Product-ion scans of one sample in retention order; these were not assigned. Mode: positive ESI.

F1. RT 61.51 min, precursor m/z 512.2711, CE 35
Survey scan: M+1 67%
VERY STRONG (>60%) | 494.1565
STRONG (25-60%) | 466.3349
MEDIUM (5-25%) | 207.1734; 212.1180; 294.1075; 380.3995; 424.7457; 443.2601; 453.4669; 495.1967

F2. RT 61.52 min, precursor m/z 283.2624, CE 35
VERY STRONG (>60%) | 265.2079
MEDIUM (5-25%) | 94.9186; 96.8876; 109.0331; 122.8940; 134.9935; 148.9879; 177.0887; 225.2053; 241.8182

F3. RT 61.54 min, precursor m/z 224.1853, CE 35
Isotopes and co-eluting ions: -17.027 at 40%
VERY STRONG (>60%) | 182.8977; 206.9741
STRONG (25-60%) | 208.0539
MEDIUM (5-25%) | 200.8832
WEAK (<5%) | 178.1109; 196.0159; 203.8095; 209.8797

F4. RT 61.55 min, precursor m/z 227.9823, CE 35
VERY STRONG (>60%) | 186.9167
MEDIUM (5-25%) | 211.1562
WEAK (<5%) | 169.1203; 174.9497; 193.0858; 207.1412; 209.0683; 210.1340

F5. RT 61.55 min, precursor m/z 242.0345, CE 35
VERY STRONG (>60%) | 200.9619
STRONG (25-60%) | 223.1441; 224.1740
MEDIUM (5-25%) | 121.0846; 149.1205; 182.2286; 205.2025; 213.8387; 225.0639; 230.1387

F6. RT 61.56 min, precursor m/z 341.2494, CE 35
VERY STRONG (>60%) | 323.1881
WEAK (<5%) | 109.0142; 121.0486; 161.0300; 197.0782; 209.0925; 247.2502; 267.1237; 295.0519; 305.2076

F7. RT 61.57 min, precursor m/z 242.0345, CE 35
VERY STRONG (>60%) | 200.9509
STRONG (25-60%) | 224.0385
MEDIUM (5-25%) | 109.0472; 121.1566; 123.0154; 196.2153; 205.1487; 214.0799; 223.0887; 225.0957

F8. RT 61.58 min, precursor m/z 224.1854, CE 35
VERY STRONG (>60%) | 182.8661; 206.9965
STRONG (25-60%) | 207.9912
MEDIUM (5-25%) | 200.8616
WEAK (<5%) | 97.9710; 164.9960; 180.0760; 209.8014

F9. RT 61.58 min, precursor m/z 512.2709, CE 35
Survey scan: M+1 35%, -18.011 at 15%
VERY STRONG (>60%) | 466.0350; 493.9755; 496.3653
STRONG (25-60%) | 169.1470; 209.1973; 359.4055; 391.1682; 468.1765; 476.3091; 495.2303

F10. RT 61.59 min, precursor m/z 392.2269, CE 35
VERY STRONG (>60%) | 149.0139
STRONG (25-60%) | 149.9868; 278.8051; 279.8913; 374.2113
MEDIUM (5-25%) | 167.0641; 260.8456; 341.7476; 343.1712; 375.0665

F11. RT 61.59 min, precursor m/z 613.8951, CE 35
VERY STRONG (>60%) | 311.3369; 351.3293; 383.1779; 553.3561; 569.3173; 594.8859; 595.5214
STRONG (25-60%) | 470.4001; 555.3622; 597.3094

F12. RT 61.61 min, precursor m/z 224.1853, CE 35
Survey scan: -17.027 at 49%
VERY STRONG (>60%) | 182.9703; 207.1081
MEDIUM (5-25%) | 200.8149; 208.0174
WEAK (<5%) | 165.0952; 178.0558; 210.0306

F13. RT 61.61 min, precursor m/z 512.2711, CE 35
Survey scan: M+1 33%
VERY STRONG (>60%) | 452.2466; 494.5591
STRONG (25-60%) | 336.2491; 347.9175; 424.5131; 438.2268; 466.3866; 470.7991; 495.1622; 503.5073

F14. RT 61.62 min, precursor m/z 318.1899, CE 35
VERY STRONG (>60%) | 299.9438; 301.0018
MEDIUM (5-25%) | 154.9705; 183.0713; 241.0231; 265.2692; 272.1465; 276.8328; 283.0314; 286.9601

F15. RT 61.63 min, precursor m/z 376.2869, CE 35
VERY STRONG (>60%) | 358.2006; 359.1664
STRONG (25-60%) | 330.3594; 334.8677; 340.3812; 341.0782
MEDIUM (5-25%) | 293.1234; 313.2830; 317.0610; 354.6997

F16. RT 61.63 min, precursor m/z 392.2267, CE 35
VERY STRONG (>60%) | 148.9759
STRONG (25-60%) | 150.0459
MEDIUM (5-25%) | 166.8969; 167.8676; 260.9951; 279.1811; 280.1169; 343.2603; 374.3311; 375.1021

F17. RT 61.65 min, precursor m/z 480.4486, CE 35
VERY STRONG (>60%) | 462.3272
STRONG (25-60%) | 393.3087; 434.2110; 436.3584; 444.1862; 445.2324; 463.2782
MEDIUM (5-25%) | 423.7111; 452.7002; 464.4775

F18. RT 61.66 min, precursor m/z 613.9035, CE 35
VERY STRONG (>60%) | 595.2291; 596.1698
STRONG (25-60%) | 411.1743; 570.1242; 597.3674
MEDIUM (5-25%) | 332.2089; 491.3773; 521.5401; 525.4811; 553.7432

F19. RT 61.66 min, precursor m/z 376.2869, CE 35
VERY STRONG (>60%) | 341.0682; 359.1308
STRONG (25-60%) | 334.8753; 358.2541
MEDIUM (5-25%) | 269.0559; 290.2055; 293.2357; 303.0730; 331.0737; 349.2057

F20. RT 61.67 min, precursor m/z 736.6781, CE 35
VERY STRONG (>60%) | 663.0950; 675.1797
STRONG (25-60%) | 455.8586; 642.0276; 680.5726; 699.5705; 736.6783
MEDIUM (5-25%) | 649.5755; 718.2890

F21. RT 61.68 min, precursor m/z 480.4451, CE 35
VERY STRONG (>60%) | 462.4134
STRONG (25-60%) | 381.0566; 392.2611; 421.2667; 429.0809; 434.7779
MEDIUM (5-25%) | 307.0675; 338.3784; 431.0572; 438.6808

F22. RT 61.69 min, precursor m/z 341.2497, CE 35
VERY STRONG (>60%) | 323.2018
MEDIUM (5-25%) | 247.2744
WEAK (<5%) | 120.9068; 161.0089; 209.0459; 283.1111; 299.3098; 300.1259; 305.2575; 324.3285

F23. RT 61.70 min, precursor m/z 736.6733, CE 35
VERY STRONG (>60%) | 657.9466; 718.6050
STRONG (25-60%) | 357.3867; 562.9572; 584.2930; 644.9142; 648.9589; 689.7186; 693.3528; 699.0190

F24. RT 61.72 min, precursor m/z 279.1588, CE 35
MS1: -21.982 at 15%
VERY STRONG (>60%) | 204.8657
STRONG (25-60%) | 261.2097
MEDIUM (5-25%) | 149.0132; 166.9893; 193.0789; 203.1648; 220.8533; 235.0081; 243.2744; 263.0869

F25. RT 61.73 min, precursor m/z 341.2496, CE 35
VERY STRONG (>60%) | 323.2328
MEDIUM (5-25%) | 135.0740
WEAK (<5%) | 107.0130; 123.0255; 156.8836; 247.1125; 253.1655; 295.1087; 305.1494; 324.2703

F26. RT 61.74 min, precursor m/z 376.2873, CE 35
VERY STRONG (>60%) | 358.1149; 359.0386
STRONG (25-60%) | 268.9474; 341.1126
MEDIUM (5-25%) | 284.2324; 293.1076; 334.3428; 335.0465; 340.1360; 344.7729

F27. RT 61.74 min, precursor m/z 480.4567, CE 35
VERY STRONG (>60%) | 423.3681; 462.3578
STRONG (25-60%) | 205.0216; 247.1349; 308.2409; 421.3590; 422.1834; 463.3654
MEDIUM (5-25%) | 405.0761; 444.2234

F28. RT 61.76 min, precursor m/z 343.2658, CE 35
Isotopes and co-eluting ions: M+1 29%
VERY STRONG (>60%) | 325.2628
WEAK (<5%) | 110.9407; 123.0772; 145.0062; 247.2688; 255.1642; 269.1553; 301.3535; 307.2659

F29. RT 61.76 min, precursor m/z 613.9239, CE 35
VERY STRONG (>60%) | 265.0443; 268.9942; 578.0043
STRONG (25-60%) | 351.1696; 473.0781; 480.2870; 482.4427; 555.6346; 570.3084; 595.8580

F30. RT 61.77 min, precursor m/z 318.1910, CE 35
VERY STRONG (>60%) | 301.0172
STRONG (25-60%) | 300.2223
MEDIUM (5-25%) | 109.0346; 112.9111; 171.2059; 276.8279; 282.2257; 282.9362
WEAK (<5%) | 242.9839; 312.1212

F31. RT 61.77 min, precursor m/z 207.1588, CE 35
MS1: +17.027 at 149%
VERY STRONG (>60%) | 151.0542
STRONG (25-60%) | 133.0794; 145.0809
MEDIUM (5-25%) | 89.0374; 189.1951; 190.9899
WEAK (<5%) | 100.9332; 107.1255; 119.0752; 149.1772

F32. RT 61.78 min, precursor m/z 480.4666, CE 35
VERY STRONG (>60%) | 462.4676
STRONG (25-60%) | 392.3545
MEDIUM (5-25%) | 278.0112; 334.1591; 336.2922; 391.2298; 406.4868; 407.4915; 433.8549; 445.0908

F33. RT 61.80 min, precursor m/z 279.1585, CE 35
VERY STRONG (>60%) | 204.8286
STRONG (25-60%) | 148.9615; 192.8506; 221.0874; 235.0983; 261.1172
MEDIUM (5-25%) | 200.9751; 208.9487; 233.1826; 263.0748

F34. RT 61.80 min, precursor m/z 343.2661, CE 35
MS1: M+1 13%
VERY STRONG (>60%) | 325.1933
WEAK (<5%) | 123.0109; 197.0938; 255.1424; 269.1771; 285.1974; 297.0285; 301.2894; 307.3254

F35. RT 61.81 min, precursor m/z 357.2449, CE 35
VERY STRONG (>60%) | 339.2269
MEDIUM (5-25%) | 321.2526
WEAK (<5%) | 225.0438; 263.2668; 283.2002; 297.2777; 313.7891; 315.9551; 325.1557; 329.2805

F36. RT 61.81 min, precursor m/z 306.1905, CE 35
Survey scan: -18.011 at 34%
VERY STRONG (>60%) | 270.8336; 289.0916
STRONG (25-60%) | 112.9884; 249.9977; 287.7565
MEDIUM (5-25%) | 110.8503; 246.1649; 260.1319; 265.0536; 283.2424

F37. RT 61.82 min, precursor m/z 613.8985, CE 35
VERY STRONG (>60%) | 567.9886; 573.3588; 577.5942; 596.4883
STRONG (25-60%) | 312.1005; 365.2264; 397.3204; 539.6189; 556.3312; 595.8678

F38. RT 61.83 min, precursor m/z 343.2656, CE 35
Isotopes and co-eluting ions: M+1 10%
VERY STRONG (>60%) | 325.2276
MEDIUM (5-25%) | 307.3591
WEAK (<5%) | 211.1142; 255.1187; 297.0108; 326.1173

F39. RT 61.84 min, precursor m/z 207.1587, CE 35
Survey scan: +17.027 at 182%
VERY STRONG (>60%) | 151.0645
STRONG (25-60%) | 133.0345; 145.0700
MEDIUM (5-25%) | 88.9661; 189.1902
WEAK (<5%) | 100.9615; 107.0167; 149.0826; 161.0061; 190.9354

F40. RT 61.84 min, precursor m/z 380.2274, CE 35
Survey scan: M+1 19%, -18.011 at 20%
VERY STRONG (>60%) | 362.2045
STRONG (25-60%) | 363.2725
MEDIUM (5-25%) | 206.1183; 264.1873; 266.2142; 307.2773; 322.1885; 334.2850; 339.2567; 354.8749

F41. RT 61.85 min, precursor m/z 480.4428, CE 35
VERY STRONG (>60%) | 462.1048
STRONG (25-60%) | 445.2955; 468.1626
MEDIUM (5-25%) | 194.1849; 214.7642; 350.3664; 393.1183; 417.3485; 444.6561; 462.8012

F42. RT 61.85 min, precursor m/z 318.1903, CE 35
VERY STRONG (>60%) | 300.3459; 301.0944
STRONG (25-60%) | 283.1807
MEDIUM (5-25%) | 98.9326; 141.1538; 154.9178; 156.8298; 169.0689; 282.3542; 287.0061

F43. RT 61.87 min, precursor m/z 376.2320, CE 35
VERY STRONG (>60%) | 340.2696; 358.8047
STRONG (25-60%) | 326.9954; 341.2248; 358.2012
MEDIUM (5-25%) | 167.0031; 181.0733; 288.9555; 313.1127; 322.3443

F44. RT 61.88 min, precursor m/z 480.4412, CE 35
VERY STRONG (>60%) | 462.3273
MEDIUM (5-25%) | 144.8365; 220.9865; 295.1406; 420.4052; 421.3575; 443.1174; 444.1245; 444.9819; 463.3732

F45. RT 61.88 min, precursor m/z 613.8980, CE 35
VERY STRONG (>60%) | 427.4823; 525.1960; 539.2141
STRONG (25-60%) | 374.2475; 511.1576; 554.0232; 564.1487; 564.8451; 569.1854; 596.5150

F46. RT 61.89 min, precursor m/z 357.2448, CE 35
VERY STRONG (>60%) | 339.2198
MEDIUM (5-25%) | 316.0053; 321.2378
WEAK (<5%) | 114.1126; 121.0384; 209.1218; 245.0872; 255.1851; 297.1941; 311.1965

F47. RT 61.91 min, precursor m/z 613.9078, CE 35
VERY STRONG (>60%) | 595.3110; 596.1247
STRONG (25-60%) | 381.0077; 526.4012; 555.1932
MEDIUM (5-25%) | 239.2026; 251.2356; 303.9377; 515.7946; 607.2875

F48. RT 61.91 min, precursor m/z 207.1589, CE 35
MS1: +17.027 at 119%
VERY STRONG (>60%) | 151.0403
STRONG (25-60%) | 132.9600; 145.0682
MEDIUM (5-25%) | 189.1269
WEAK (<5%) | 106.9128; 149.0073; 161.0418; 164.9823; 179.0550; 190.9836

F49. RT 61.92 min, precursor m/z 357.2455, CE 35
VERY STRONG (>60%) | 339.3400
MEDIUM (5-25%) | 321.2962; 338.6662
WEAK (<5%) | 170.9466; 183.0312; 269.0889; 299.3121; 316.2131; 333.9945; 340.1812

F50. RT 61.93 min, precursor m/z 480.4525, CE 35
VERY STRONG (>60%) | 433.7986; 449.1058; 462.3123
STRONG (25-60%) | 264.1277; 366.9800; 421.4451; 436.3596; 437.3377; 444.9762; 463.1949

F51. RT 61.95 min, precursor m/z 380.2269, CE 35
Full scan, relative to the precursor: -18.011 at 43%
VERY STRONG (>60%) | 362.2014
STRONG (25-60%) | 123.0437; 294.3053; 363.2826
MEDIUM (5-25%) | 192.9888; 243.1649; 334.1971; 344.0261; 345.3370; 357.0187

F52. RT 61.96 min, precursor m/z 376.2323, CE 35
VERY STRONG (>60%) | 341.2659
STRONG (25-60%) | 268.9902; 298.7543; 313.0042; 344.9002; 359.2782
MEDIUM (5-25%) | 169.0183; 179.0939; 233.1501; 272.0445

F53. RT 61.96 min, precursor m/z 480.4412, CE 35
VERY STRONG (>60%) | 366.7131; 444.6503; 449.1861
STRONG (25-60%) | 137.0276; 155.0694; 242.7678; 254.1208; 355.1304; 453.5428; 463.3017

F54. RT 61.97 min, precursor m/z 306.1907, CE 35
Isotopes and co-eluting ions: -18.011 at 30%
VERY STRONG (>60%) | 289.0250
STRONG (25-60%) | 112.9566; 264.9659; 288.1431
MEDIUM (5-25%) | 215.0878; 229.1877; 250.0545; 260.0039; 270.2809; 270.9647

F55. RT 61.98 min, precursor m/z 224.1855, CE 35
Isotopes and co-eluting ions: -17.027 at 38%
VERY STRONG (>60%) | 182.8376; 207.0181
STRONG (25-60%) | 208.0989
WEAK (<5%) | 154.0083; 164.9892; 178.0316; 179.9942; 188.0976; 200.8601; 210.0554

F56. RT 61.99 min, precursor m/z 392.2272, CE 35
VERY STRONG (>60%) | 148.9830
STRONG (25-60%) | 149.9451; 374.1316
MEDIUM (5-25%) | 166.9647; 167.9078; 226.9840; 278.9943; 280.1279; 357.0657; 375.1084

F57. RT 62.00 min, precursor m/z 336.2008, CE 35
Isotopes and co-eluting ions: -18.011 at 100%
VERY STRONG (>60%) | 317.8654; 319.1898
STRONG (25-60%) | 123.0866; 251.0312; 261.1928; 275.9243; 290.0994; 294.9623
MEDIUM (5-25%) | 195.2206; 308.8885

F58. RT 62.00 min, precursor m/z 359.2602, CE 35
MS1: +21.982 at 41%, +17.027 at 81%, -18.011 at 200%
VERY STRONG (>60%) | 341.1803
STRONG (25-60%) | 323.2096
MEDIUM (5-25%) | 257.1437; 265.2239; 271.0472; 313.1934; 342.1899
WEAK (<5%) | 199.1413; 248.1563; 339.0780

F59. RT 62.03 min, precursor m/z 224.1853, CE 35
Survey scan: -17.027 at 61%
VERY STRONG (>60%) | 182.7912; 207.0447
STRONG (25-60%) | 208.0334
WEAK (<5%) | 162.1318; 165.0816; 178.0537; 180.0715; 196.0059; 200.8071; 209.0865

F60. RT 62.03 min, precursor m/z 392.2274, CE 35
VERY STRONG (>60%) | 148.9912; 149.9972
STRONG (25-60%) | 167.0065; 167.9911; 260.9060; 374.1731; 375.0957
MEDIUM (5-25%) | 122.9312; 279.1237; 280.1248

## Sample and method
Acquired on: LTQ-FT (Thermo Fisher Scientific)
Run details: blank injection
Study: LC-MS analysis of parsley
